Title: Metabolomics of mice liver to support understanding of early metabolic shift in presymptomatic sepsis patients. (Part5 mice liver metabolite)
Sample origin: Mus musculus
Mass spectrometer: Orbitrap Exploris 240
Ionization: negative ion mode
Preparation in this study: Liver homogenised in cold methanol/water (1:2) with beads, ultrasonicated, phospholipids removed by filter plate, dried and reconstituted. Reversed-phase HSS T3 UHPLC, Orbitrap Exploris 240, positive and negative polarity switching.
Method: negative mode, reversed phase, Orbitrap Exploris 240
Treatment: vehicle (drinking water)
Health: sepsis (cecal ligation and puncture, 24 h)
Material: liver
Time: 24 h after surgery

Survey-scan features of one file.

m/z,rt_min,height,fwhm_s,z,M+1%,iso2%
312.903,1.01,1.8e5,2,-,-,-
294.880,1.01,1.5e5,4,1,25,39
418.893,1.01,1.5e5,3,-,-,-
320.886,1.01,1.3e5,4,-,-,-
434.867,1.01,1.2e5,4,-,-,-
275.906,1.01,1.1e5,4,-,-,-
289.949,1.01,1.0e5,4,-,-,-
144.904,1.01,9.5e4,3,-,-,-
110.943,1.01,8.5e4,3,-,-,-
276.876,1.01,8.1e4,3,-,-,-
178.949,1.01,7.9e4,4,-,-,-
340.946,1.01,5.7e4,2,-,-,-
102.911,1.01,5.7e4,3,-,-,-
260.919,1.01,5.5e4,4,-,-,-
116.986,1.01,4.9e4,2,-,-,-
102.989,1.01,4.7e4,2,-,-,-
312.917,1.01,4.7e4,4,-,-,-
161.926,1.01,4.5e4,35,-,-,-
100.914,1.01,4.2e4,3,-,-,-
450.842,1.01,4.1e4,4,-,-,-
365.884,1.01,3.6e4,7,-,-,-
436.866,1.01,3.5e4,4,-,-,-
276.914,1.01,3.4e4,3,-,-,-
136.872,1.02,2.4e5,4,1,8,27
179.936,1.02,2.1e5,53,-,-,-
134.875,1.02,1.9e5,4,-,-,-
233.931,1.02,1.8e5,56,-,-,-
180.862,1.02,1.4e5,4,-,-,-
178.865,1.02,1.0e5,4,-,-,-
154.933,1.02,8.2e4,3,-,-,-
303.913,1.02,7.6e4,28,-,-,-
274.879,1.02,7.4e4,3,-,-,-
182.860,1.02,6.9e4,3,-,-,-
188.894,1.02,6.7e4,3,-,-,-
85.946,1.02,5.7e4,5,-,-,-
305.822,1.02,4.9e4,3,-,-,-
190.891,1.02,4.8e4,4,-,-,-
156.930,1.02,4.1e4,3,-,-,-
140.868,1.02,4.1e4,3,-,-,-
112.940,1.02,4.1e4,3,-,-,-
307.819,1.02,4.0e4,3,-,-,-
159.878,1.02,3.8e4,4,-,-,-
129.936,1.03,1.5e5,6,-,-,-
257.914,1.03,9.8e4,11,-,-,-
193.839,1.03,5.0e4,2,-,-,-
159.894,1.03,3.9e4,39,-,-,-
84.991,1.06,9.5e4,3,-,-,-
226.966,1.06,8.8e4,4,-,-,-
131.083,1.07,1.3e5,3,-,-,-
192.929,1.07,5.8e4,4,-,-,-
130.958,1.08,2.3e5,3,-,-,-
248.918,1.08,1.4e5,4,-,-,-
258.916,1.08,1.1e5,2,-,-,-
196.894,1.08,1.1e5,3,-,-,-
232.130,1.08,9.1e4,3,-,-,-
333.059,1.08,5.8e4,5,-,-,-
264.882,1.08,5.3e4,3,-,-,-
348.843,1.08,4.3e4,2,-,-,-
344.853,1.08,3.7e4,4,-,-,-
176.936,1.09,1.9e5,4,-,-,-
98.974,1.09,6.7e4,3,-,-,-
241.892,1.09,3.4e4,5,-,-,-
259.022,1.10,1.9e5,5,-,-,-
258.038,1.10,6.4e4,3,-,-,-
96.960,1.12,2.4e5,7,-,-,-
216.135,1.12,1.4e5,3,-,-,-
171.006,1.12,9.9e4,2,-,-,-
203.087,1.12,8.8e4,5,-,-,-
244.963,1.12,7.4e4,4,-,-,-
203.074,1.12,5.6e4,5,-,-,-
215.869,1.13,2.2e5,3,-,-,-
225.062,1.13,1.7e5,3,-,-,-
217.866,1.13,1.4e5,3,-,-,-
191.995,1.13,1.3e5,3,-,-,-
221.984,1.13,1.3e5,2,-,-,-
201.071,1.13,1.1e5,4,-,-,-
219.081,1.13,3.5e4,6,-,-,-
269.938,1.14,2.2e5,3,-,-,-
176.817,1.14,1.8e5,2,-,-,-
79.957,1.14,1.8e5,3,-,-,-
180.813,1.14,1.5e5,2,-,-,-
223.933,1.14,1.2e5,2,-,-,-
427.956,1.14,6.7e4,3,-,-,-
246.146,1.14,4.9e4,3,-,-,-
103.004,1.15,1.3e5,3,-,-,-
85.947,1.15,1.0e5,6,-,-,-
87.009,1.15,9.9e4,5,-,-,-
209.030,1.15,9.5e4,4,-,-,-
138.860,1.15,8.5e4,6,-,-,-
203.937,1.15,5.9e4,3,-,-,-
177.913,1.16,2.3e5,3,-,-,-
218.078,1.16,2.1e5,2,-,-,-
310.941,1.16,1.9e5,3,-,-,-
221.903,1.16,1.9e5,3,-,-,-
131.046,1.16,1.8e5,5,-,-,-
108.012,1.16,1.8e5,3,-,-,-
172.830,1.16,1.7e5,3,-,-,-
205.035,1.16,1.2e5,3,-,-,-
88.040,1.16,1.1e5,3,-,-,-
158.931,1.16,1.0e5,3,-,-,-
133.014,1.16,1.0e5,5,-,-,-
176.942,1.16,7.8e4,3,-,-,-
223.900,1.16,6.8e4,4,-,-,-
174.828,1.16,5.8e4,5,-,-,-
211.001,1.16,5.3e4,5,-,-,-
155.937,1.16,5.2e4,3,-,-,-
113.942,1.16,4.9e4,3,-,-,-
179.910,1.16,4.5e4,5,-,-,-
172.868,1.16,4.1e4,4,-,-,-
376.891,1.16,3.6e4,6,-,-,-
274.974,1.17,1.9e5,3,-,-,-
558.065,1.17,1.8e5,5,1,17,-
161.057,1.17,1.7e5,3,-,-,-
449.109,1.17,1.5e5,2,-,-,-
233.971,1.17,1.2e5,3,-,-,-
299.919,1.17,1.0e5,6,-,-,-
391.902,1.17,7.7e4,3,-,-,-
201.052,1.17,7.1e4,3,-,-,-
236.078,1.17,6.9e4,3,-,-,-
345.896,1.17,4.4e4,2,-,-,-
127.051,1.18,2.1e5,3,-,-,-
289.974,1.18,1.8e5,3,-,-,-
189.858,1.18,1.4e5,3,-,-,-
274.141,1.18,1.2e5,4,-,-,-
225.100,1.18,1.1e5,3,-,-,-
244.986,1.18,8.1e4,3,-,-,-
576.076,1.18,7.0e4,5,-,-,-
285.990,1.18,6.7e4,3,-,-,-
74.025,1.19,1.9e5,3,-,-,-
258.979,1.19,1.2e5,2,-,-,-
226.039,1.19,3.6e4,4,-,-,-
202.084,1.20,1.4e5,2,-,-,-
131.083,1.20,1.1e5,3,-,-,-
298.114,1.20,7.9e4,2,-,-,-
126.987,1.20,6.0e4,3,-,-,-
163.025,1.20,4.8e4,4,-,-,-
255.110,1.20,4.1e4,3,-,-,-
129.019,1.21,2.3e5,7,-,-,-
189.052,1.21,2.2e5,3,-,-,-
264.041,1.21,1.7e5,3,-,-,-
242.080,1.21,1.6e5,3,-,-,-
286.974,1.21,1.5e5,3,-,-,-
75.009,1.21,1.5e5,4,-,-,-
235.942,1.21,1.3e5,4,-,-,-
221.048,1.21,7.2e4,3,-,-,-
171.041,1.21,7.1e4,2,-,-,-
99.009,1.21,5.5e4,8,-,-,-
102.056,1.23,2.4e5,3,-,-,-
161.046,1.23,2.2e5,5,-,-,-
113.024,1.23,2.1e5,5,-,-,-
245.971,1.23,1.9e5,3,-,-,-
319.984,1.23,1.8e5,3,-,-,-
143.035,1.23,1.5e5,3,-,-,-
547.169,1.23,1.1e5,2,-,-,-
191.037,1.23,9.1e4,3,-,-,-
205.053,1.23,8.8e4,2,-,-,-
273.979,1.23,7.5e4,4,-,-,-
246.073,1.23,6.4e4,3,-,-,-
131.035,1.23,5.5e4,5,-,-,-
241.029,1.23,4.8e4,3,-,-,-
315.081,1.23,3.7e4,3,-,-,-
85.030,1.23,3.6e4,3,-,-,-
324.981,1.23,3.4e4,3,-,-,-
201.981,1.23,3.4e4,3,-,-,-
226.801,1.24,2.5e5,3,-,-,-
94.981,1.24,2.5e5,3,-,-,-
205.083,1.24,2.0e5,3,-,-,-
316.017,1.24,1.3e5,3,-,-,-
135.030,1.24,1.2e5,5,-,-,-
242.052,1.24,1.1e5,5,-,-,-
217.048,1.24,8.9e4,3,-,-,-
181.072,1.24,8.2e4,4,-,-,-
259.105,1.24,7.7e4,5,-,-,-
379.021,1.24,6.0e4,3,-,-,-
228.799,1.24,4.4e4,3,-,-,-
162.983,1.25,1.4e5,20,-,-,-
170.833,1.25,1.2e5,3,-,-,-
339.838,1.25,1.2e5,7,1,22,-
260.137,1.25,7.1e4,3,-,-,-
275.054,1.25,6.1e4,5,-,-,-
387.117,1.25,5.1e4,4,-,-,-
275.926,1.26,2.3e5,2,-,-,-
239.950,1.26,1.7e5,3,-,-,-
269.942,1.26,1.7e5,5,-,-,-
307.915,1.26,1.7e5,3,-,-,-
139.985,1.26,1.6e5,3,-,-,-
313.950,1.26,1.6e5,4,1,9,35
277.923,1.26,1.4e5,2,-,-,-
343.892,1.26,1.3e5,3,-,-,-
301.926,1.26,1.2e5,3,-,-,-
339.111,1.26,1.1e5,3,-,-,-
187.038,1.26,9.4e4,3,-,-,-
323.979,1.26,9.4e4,5,-,-,-
247.041,1.26,8.1e4,5,-,-,-
257.819,1.26,7.5e4,2,-,-,-
241.947,1.26,5.5e4,3,-,-,-
412.031,1.26,5.3e4,5,-,-,-
326.928,1.26,5.1e4,3,-,-,-
295.025,1.26,5.0e4,5,-,-,-
267.030,1.26,3.8e4,4,-,-,-
247.058,1.26,3.7e4,5,-,-,-
265.949,1.26,3.6e4,4,-,-,-
397.116,1.26,3.3e4,3,-,-,-
277.973,1.27,1.8e5,5,-,-,-
194.103,1.27,1.6e5,2,-,-,-
323.060,1.27,1.4e5,3,-,-,-
209.067,1.27,1.1e5,4,-,-,-
260.089,1.27,1.1e5,5,-,-,-
197.067,1.27,9.3e4,3,-,-,-
249.978,1.27,4.1e4,3,-,-,-
221.025,1.27,3.7e4,3,-,-,-
265.054,1.27,3.7e4,3,-,-,-
203.068,1.28,2.4e5,3,-,-,-
308.099,1.28,2.3e5,4,1,13,-
180.973,1.28,1.4e5,20,-,-,-
159.870,1.28,1.2e5,4,-,-,-
162.077,1.28,7.8e4,3,-,-,-
256.050,1.28,5.9e4,4,-,-,-
178.880,1.28,5.4e4,4,-,-,-
230.126,1.28,4.9e4,4,-,-,-
164.039,1.29,1.1e5,3,-,-,-
174.088,1.29,1.1e5,3,-,-,-
131.083,1.29,9.4e4,3,-,-,-
350.070,1.29,5.9e4,2,-,-,-
236.078,1.29,3.7e4,3,-,-,-
116.035,1.29,3.3e4,3,-,-,-
293.013,1.31,2.3e5,3,-,-,-
199.805,1.31,1.9e5,3,-,-,-
161.850,1.31,1.5e5,3,-,-,-
275.002,1.31,1.4e5,3,-,-,-
333.932,1.31,1.3e5,3,-,-,-
163.847,1.31,1.3e5,3,-,-,-
257.819,1.31,1.3e5,6,-,-,-
209.834,1.31,1.2e5,3,-,-,-
161.009,1.31,1.2e5,3,-,-,-
214.997,1.31,9.0e4,3,-,-,-
335.929,1.31,8.3e4,3,-,-,-
129.867,1.31,5.7e4,3,-,-,-
142.999,1.31,5.4e4,3,-,-,-
357.104,1.31,5.4e4,3,-,-,-
165.844,1.31,4.1e4,4,-,-,-
177.913,1.31,4.0e4,5,-,-,-
201.802,1.31,3.9e4,5,-,-,-
216.993,1.31,3.6e4,3,-,-,-
196.986,1.31,3.5e4,3,-,-,-
247.963,1.32,2.1e5,3,-,-,-
244.142,1.32,1.6e5,3,-,-,-
283.939,1.32,1.5e5,5,-,-,-
239.931,1.32,1.2e5,3,-,-,-
170.833,1.32,1.1e5,10,-,-,-
277.905,1.32,1.1e5,3,-,-,-
265.929,1.32,1.1e5,3,-,-,-
293.968,1.32,7.0e4,3,-,-,-
265.015,1.32,4.6e4,3,-,-,-
195.045,1.32,4.3e4,3,-,-,-
285.936,1.32,4.1e4,3,-,-,-
219.009,1.32,4.0e4,5,-,-,-
267.926,1.32,3.7e4,3,-,-,-
164.836,1.33,2.0e5,9,-,-,-
177.041,1.33,1.6e5,3,-,-,-
149.046,1.33,9.2e4,4,-,-,-
168.836,1.33,6.8e4,10,-,-,-
213.017,1.33,5.3e4,3,-,-,-
247.986,1.33,4.9e4,3,-,-,-
96.960,1.33,4.2e4,14,-,-,-
319.000,1.34,2.3e5,4,1,11,-
175.072,1.34,1.8e5,3,-,-,-
110.985,1.34,1.6e5,3,-,-,-
216.099,1.34,1.5e5,3,-,-,-
345.864,1.34,1.4e5,3,-,-,-
274.919,1.34,1.3e5,2,-,-,-
233.078,1.34,1.3e5,3,-,-,-
347.860,1.34,1.2e5,3,-,-,-
145.062,1.34,1.1e5,3,-,-,-
266.088,1.34,9.7e4,3,-,-,-
339.838,1.34,9.3e4,8,-,-,-
495.001,1.34,9.3e4,3,-,-,-
459.024,1.34,8.7e4,3,-,-,-
284.947,1.34,8.4e4,3,-,-,-
382.921,1.34,8.1e4,4,-,-,-
380.925,1.34,7.8e4,4,-,-,-
254.986,1.34,7.1e4,3,-,-,-
384.073,1.34,5.6e4,3,-,-,-
354.977,1.34,4.7e4,3,-,-,-
290.172,1.34,4.4e4,3,-,-,-
365.005,1.34,4.3e4,3,-,-,-
290.046,1.34,4.3e4,3,-,-,-
369.898,1.34,3.8e4,3,-,-,-
246.979,1.34,3.7e4,3,-,-,-
344.948,1.35,2.3e5,4,1,10,69
152.002,1.35,2.2e5,3,-,-,-
368.059,1.35,1.4e5,3,-,-,-
110.976,1.35,1.0e5,2,-,-,-
272.054,1.35,6.9e4,6,-,-,-
306.083,1.35,5.0e4,3,-,-,-
114.031,1.36,1.0e5,3,-,-,-
97.004,1.36,4.9e4,3,-,-,-
256.933,1.36,4.8e4,3,-,-,-
274.152,1.36,4.1e4,5,-,-,-
226.921,1.36,3.9e4,3,-,-,-
300.040,1.37,2.5e5,3,-,-,-
215.905,1.37,2.3e5,3,-,-,-
179.928,1.37,1.5e5,3,-,-,-
217.902,1.37,1.3e5,3,-,-,-
189.957,1.37,1.0e5,3,-,-,-
152.986,1.37,7.9e4,3,-,-,-
254.935,1.37,5.6e4,3,-,-,-
225.934,1.37,4.4e4,3,-,-,-
140.010,1.37,3.8e4,3,-,-,-
152.120,1.38,1.9e5,3,-,-,-
166.029,1.38,1.7e5,3,-,-,-
313.953,1.38,7.7e4,3,-,-,-
323.982,1.38,5.9e4,3,-,-,-
315.950,1.38,4.2e4,3,-,-,-
130.051,1.38,3.8e4,3,-,-,-
170.871,1.40,1.4e5,6,-,-,-
128.878,1.40,1.1e5,5,-,-,-
558.065,1.40,8.7e4,3,-,-,-
172.868,1.40,8.7e4,5,-,-,-
246.110,1.40,8.1e4,3,-,-,-
349.868,1.40,7.1e4,5,-,-,-
306.028,1.40,4.8e4,3,-,-,-
138.907,1.40,4.5e4,5,-,-,-
246.955,1.40,3.9e4,3,-,-,-
212.882,1.40,3.7e4,7,-,-,-
126.881,1.41,1.9e5,5,-,-,-
261.073,1.41,1.7e5,3,1,11,-
136.910,1.41,1.5e5,5,-,-,-
210.885,1.41,4.7e4,5,-,-,-
238.859,1.41,4.7e4,9,-,-,-
240.856,1.41,3.6e4,5,-,-,-
98.907,1.41,3.6e4,6,-,-,-
187.861,1.42,1.1e5,9,-,-,-
183.848,1.42,1.1e5,9,-,-,-
185.845,1.42,7.5e4,10,-,-,-
149.887,1.42,3.5e4,6,-,-,-
219.845,1.43,1.8e5,5,-,-,-
221.843,1.43,1.4e5,4,-,-,-
233.078,1.43,1.3e5,3,-,-,-
255.822,1.43,1.1e5,4,-,-,-
343.995,1.43,1.1e5,15,-,-,-
301.906,1.43,5.4e4,3,-,-,-
259.816,1.43,4.4e4,4,-,-,-
147.030,1.43,3.7e4,4,-,-,-
161.850,1.44,1.5e5,4,-,-,-
163.847,1.44,1.5e5,4,-,-,-
209.834,1.44,1.3e5,4,-,-,-
219.863,1.44,1.2e5,4,-,-,-
100.934,1.44,1.1e5,6,-,-,-
187.874,1.44,1.0e5,4,-,-,-
129.867,1.44,8.7e4,4,-,-,-
189.870,1.44,7.3e4,4,-,-,-
165.844,1.44,5.1e4,4,-,-,-
213.873,1.44,4.7e4,4,-,-,-
271.895,1.44,4.5e4,4,-,-,-
123.878,1.44,4.5e4,4,-,-,-
143.884,1.44,4.1e4,4,-,-,-
283.856,1.44,3.7e4,7,-,-,-
302.147,1.45,9.0e4,4,-,-,-
293.971,1.45,5.1e4,4,-,-,-
285.939,1.45,3.8e4,3,-,-,-
214.989,1.47,2.1e5,2,-,-,-
417.917,1.47,2.1e5,3,1,25,-
267.994,1.47,1.9e5,3,-,-,-
249.958,1.47,1.7e5,2,-,-,-
283.078,1.47,1.6e5,3,-,-,-
388.058,1.47,1.4e5,2,-,-,-
258.979,1.47,9.9e4,2,-,-,-
203.067,1.47,7.5e4,4,-,-,-
266.088,1.47,7.3e4,6,-,-,-
142.051,1.47,4.1e4,4,-,-,-
239.930,1.48,1.2e5,5,-,-,-
91.912,1.49,4.3e4,10,-,-,-
230.023,1.49,3.7e4,3,-,-,-
319.000,1.50,2.2e5,5,-,-,-
365.005,1.50,1.9e5,3,1,12,-
308.971,1.50,1.8e5,6,-,-,-
220.083,1.50,1.7e5,5,1,8,-
247.962,1.50,1.4e5,3,-,-,-
380.924,1.50,1.4e5,3,-,-,-
119.035,1.50,1.3e5,4,-,-,-
382.921,1.50,1.2e5,3,-,-,-
348.941,1.50,6.4e4,3,-,-,-
149.045,1.50,6.2e4,3,-,-,-
336.052,1.50,5.8e4,3,-,-,-
310.968,1.50,5.4e4,6,-,-,-
101.024,1.50,5.3e4,6,-,-,-
384.919,1.50,4.1e4,3,-,-,-
342.952,1.50,3.7e4,3,-,-,-
367.954,1.51,6.4e4,2,-,-,-
228.846,1.51,6.3e4,5,-,-,-
178.880,1.51,5.7e4,3,-,-,-
230.843,1.51,4.1e4,9,-,-,-
271.895,1.51,3.8e4,3,-,-,-
422.964,1.51,3.5e4,3,-,-,-
287.926,1.52,1.2e5,2,-,-,-
238.875,1.52,9.9e4,4,-,-,-
289.923,1.52,8.3e4,3,-,-,-
148.879,1.52,5.8e4,5,-,-,-
220.909,1.52,4.1e4,5,-,-,-
